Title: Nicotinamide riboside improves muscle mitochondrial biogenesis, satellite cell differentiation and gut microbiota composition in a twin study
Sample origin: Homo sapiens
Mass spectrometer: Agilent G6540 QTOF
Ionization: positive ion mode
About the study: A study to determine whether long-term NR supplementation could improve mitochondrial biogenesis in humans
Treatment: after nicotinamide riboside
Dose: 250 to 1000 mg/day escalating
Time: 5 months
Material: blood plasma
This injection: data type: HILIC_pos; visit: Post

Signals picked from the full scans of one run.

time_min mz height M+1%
9.87 424.364 5.9e2 -
9.88 111.055 6.4e2 -
9.88 263.086 4.0e2 -
9.89 182.985 1.4e3 -
9.90 123.084 6.4e2 -
9.90 295.214 5.0e2 -
9.91 142.097 7.2e2 -
9.91 256.175 4.7e2 -
9.91 115.085 4.0e2 -
9.92 419.315 5.6e2 -
9.93 428.340 4.5e2 -
9.93 322.286 4.3e2 -
9.93 316.319 4.2e2 -
9.93 234.956 3.9e2 -
9.94 226.159 5.2e2 -
9.95 239.083 4.9e2 -
9.95 172.958 3.9e2 -
9.96 393.290 4.3e2 -
9.97 276.196 7.8e2 -
9.97 203.064 7.2e2 -
9.97 452.394 5.4e2 -
9.97 273.254 4.6e2 -
9.98 251.183 6.1e2 -
10.00 272.233 5.7e2 -
10.00 556.440 4.3e2 -
10.01 193.930 4.5e2 -
10.01 372.347 3.9e2 -
10.02 165.113 7.3e2 -
10.03 709.513 4.1e2 -
10.05 225.132 9.2e2 -
10.05 199.140 6.4e2 -
10.05 124.039 6.1e2 -
10.05 147.058 4.1e2 -
10.06 273.254 4.1e2 -
10.08 394.165 1.5e3 -
10.08 199.127 5.7e2 -
10.08 291.906 3.9e2 -
10.09 178.123 3.9e2 -
10.10 165.111 1.1e3 -
10.10 141.958 9.0e2 -
10.11 226.179 5.2e2 -
10.11 149.070 3.9e2 -
10.12 312.362 4.5e2 -
10.12 166.122 4.1e2 -
10.13 340.348 5.1e2 -
10.13 157.170 4.4e2 -
10.13 413.265 3.8e2 -
10.14 435.321 1.2e3 -
10.15 139.048 4.9e2 -
10.15 322.287 4.8e2 -
10.15 185.129 4.5e2 -
10.16 123.084 6.7e2 -
10.17 136.112 8.7e2 -
10.17 394.353 7.7e2 -
10.17 408.368 5.1e2 -
10.18 89.059 4.7e2 -
10.18 556.440 4.3e2 -
10.18 141.066 3.9e2 -
10.19 437.345 7.8e2 -
10.21 218.984 5.4e2 -
10.21 358.367 3.8e2 -
10.22 392.288 2.1e3 28
10.22 239.080 5.0e2 -
10.23 251.184 7.9e2 -
10.24 196.126 6.4e2 -
10.24 147.054 4.5e2 -
10.24 211.085 4.4e2 -
10.24 146.078 3.9e2 -
10.25 178.107 6.0e2 -
10.25 124.039 4.1e2 -
10.26 295.213 9.4e2 -
10.26 199.130 7.3e2 -
10.26 243.287 4.4e2 -
10.27 203.061 4.4e2 -
10.27 103.050 3.9e2 -
10.29 234.958 5.1e2 -
10.30 437.346 9.8e2 -
10.30 256.175 7.0e2 -
10.30 229.198 4.7e2 -
10.30 177.957 4.3e2 -
10.31 195.186 8.3e2 -
10.31 234.998 5.0e2 -
10.31 325.201 4.6e2 -
10.31 419.313 4.1e2 -
10.31 214.252 4.0e2 -
10.31 380.338 3.8e2 -
10.32 240.181 5.1e2 -
10.32 316.321 4.3e2 -
10.34 227.173 6.0e2 -
10.34 284.295 5.2e2 -
10.34 172.956 4.9e2 -
10.34 182.135 3.9e2 -
10.35 119.090 1.2e3 -
10.35 384.402 1.0e3 -
10.35 398.371 4.1e2 -
10.36 114.090 6.1e2 -
10.36 424.363 5.2e2 -
10.36 229.200 4.6e2 -
10.37 143.117 6.0e2 -
10.37 235.001 4.8e2 -
10.38 614.481 4.0e2 -
10.39 237.232 7.0e2 -
10.41 152.118 1.1e3 -
10.41 279.161 5.6e2 -
10.41 193.929 5.5e2 -
10.41 272.231 4.6e2 -
10.41 369.385 4.1e2 -
10.41 312.239 3.9e2 -
10.42 309.227 1.1e3 -
10.42 288.293 6.9e2 -
10.42 182.138 5.9e2 -
10.42 196.152 5.0e2 -
10.43 143.117 4.7e2 -
10.43 428.342 3.8e2 -
10.44 226.179 5.6e2 -
10.45 103.050 4.7e2 -
10.45 243.135 3.9e2 -
10.47 196.155 5.4e2 -
10.47 419.312 5.2e2 -
10.48 210.166 5.2e2 -
10.49 109.076 1.3e3 -
10.49 312.236 5.9e2 -
10.49 408.367 5.4e2 -
10.50 428.336 5.5e2 -
10.51 59.049 4.1e2 -
10.51 131.929 3.9e2 -
10.53 111.055 7.2e2 -
10.53 322.287 5.1e2 -
10.53 114.066 4.8e2 -
10.53 358.369 4.0e2 -
10.54 210.136 4.6e2 -
10.54 452.395 4.3e2 -
10.55 124.039 4.5e2 -
10.56 159.125 4.1e2 -
10.57 256.176 8.3e2 -
10.58 149.023 1.1e3 -
10.58 123.054 4.4e2 -
10.58 267.179 4.3e2 -
10.60 295.212 1.6e3 -
10.60 312.238 6.1e2 -
10.60 419.316 4.0e2 -
10.60 175.096 3.9e2 -
10.61 279.160 7.2e2 -
10.61 296.211 5.8e2 -
10.61 223.116 4.8e2 -
10.62 239.149 1.5e3 -
10.62 150.113 9.5e2 -
10.63 223.154 1.5e3 -
10.63 193.143 1.5e3 -
10.63 209.138 1.2e3 -
10.63 179.127 6.3e2 -
10.63 316.318 4.7e2 -
10.64 309.229 1.3e3 -
10.64 251.186 1.2e3 -
10.64 196.126 8.8e2 -
10.64 240.146 5.2e2 -
10.66 251.150 5.0e2 -
10.66 147.054 4.6e2 -
10.66 325.201 4.3e2 -
10.67 281.195 9.8e2 -
10.67 123.090 7.3e2 -
10.67 240.181 7.0e2 -
10.67 556.441 5.3e2 -
10.68 168.123 2.1e3 -
10.68 208.133 8.4e2 -
10.68 238.172 4.4e2 -
10.68 298.221 4.2e2 -
10.69 694.492 4.7e2 -
10.69 395.171 4.6e2 -
10.69 162.066 4.1e2 -
10.69 210.168 4.1e2 -
10.70 707.492 7.9e2 -
10.70 193.107 3.9e2 -
10.71 89.059 6.8e2 -
10.71 117.091 5.6e2 -
10.71 152.100 5.4e2 -
10.71 133.085 5.3e2 -
10.71 234.998 4.5e2 -
10.72 565.567 2.3e3 37
10.72 237.170 1.6e3 -
10.72 172.956 6.6e2 -
10.72 340.354 6.5e2 -
10.73 522.597 4.5e2 -
10.74 593.599 6.5e2 -
10.74 377.323 4.8e2 -
10.75 756.636 3.8e2 -
10.76 139.050 5.1e2 -
10.76 550.631 3.9e2 -
10.77 223.988 4.3e2 -
10.78 812.697 3.8e2 -
10.79 112.039 5.7e2 -
10.79 161.071 5.5e2 -
10.84 110.059 4.1e2 -
10.85 700.623 7.5e2 61
10.85 684.599 4.5e2 -
10.85 683.599 4.4e2 -
10.86 322.283 4.2e2 -
10.87 340.349 6.9e2 -
10.87 107.070 4.7e2 -
10.87 123.096 4.6e2 -
